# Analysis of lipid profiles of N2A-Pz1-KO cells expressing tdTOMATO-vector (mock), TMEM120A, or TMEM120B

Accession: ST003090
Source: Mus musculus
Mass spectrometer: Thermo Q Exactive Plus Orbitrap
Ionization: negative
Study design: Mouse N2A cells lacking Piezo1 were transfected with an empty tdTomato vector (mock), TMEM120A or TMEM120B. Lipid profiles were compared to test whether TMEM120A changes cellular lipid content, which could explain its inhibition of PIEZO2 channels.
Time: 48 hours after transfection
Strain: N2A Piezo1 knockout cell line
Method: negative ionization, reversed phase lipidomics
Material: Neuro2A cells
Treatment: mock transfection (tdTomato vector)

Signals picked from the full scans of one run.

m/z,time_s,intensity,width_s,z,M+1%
952.5570,778,4.4e4,14,-,-
228.2049,778,4.2e4,10,-,-
870.5513,779,2.3e5,9,-,-
366.3455,779,2.1e5,13,-,-
473.3833,779,1.8e5,15,1,39
471.4416,779,1.5e5,11,-,-
697.4824,779,9.2e4,10,-,-
748.4430,779,8.8e4,4,-,-
883.5710,779,7.5e4,12,1,70
848.6056,779,6.1e4,17,-,-
551.5402,779,5.7e4,10,-,-
467.3029,779,5.3e4,43,-,-
318.2536,779,4.7e4,24,-,-
628.4601,779,4.4e4,10,-,-
225.0613,779,4.4e4,4,-,-
475.0302,779,4.2e4,9,-,-
824.5462,779,2.4e5,11,-,-
770.5362,779,7.6e4,15,-,-
824.5671,779,7.4e4,15,-,-
796.5129,779,7.4e4,8,-,-
213.1496,779,7.3e4,47,-,-
858.5564,779,6.2e4,9,-,-
791.5214,779,5.6e4,12,-,-
470.3705,779,5.5e4,3,-,-
707.5242,780,2.5e5,12,-,-
848.5483,780,2.5e5,11,-,-
692.4520,780,1.9e5,11,1,39
860.5461,780,1.1e5,5,-,-
471.3667,780,7.6e4,14,-,-
921.6372,780,7.1e4,9,-,-
756.6384,780,5.1e4,8,-,-
960.0314,780,1.1e5,8,2,86
472.3861,780,1.0e5,6,-,-
1051.5719,780,8.2e4,19,-,-
500.4035,780,7.7e4,10,-,-
941.5383,780,5.3e4,7,-,-
279.1635,780,5.0e4,12,-,-
263.9496,780,4.6e4,9,-,-
914.5155,780,4.5e4,9,-,-
825.5495,781,1.2e5,13,-,-
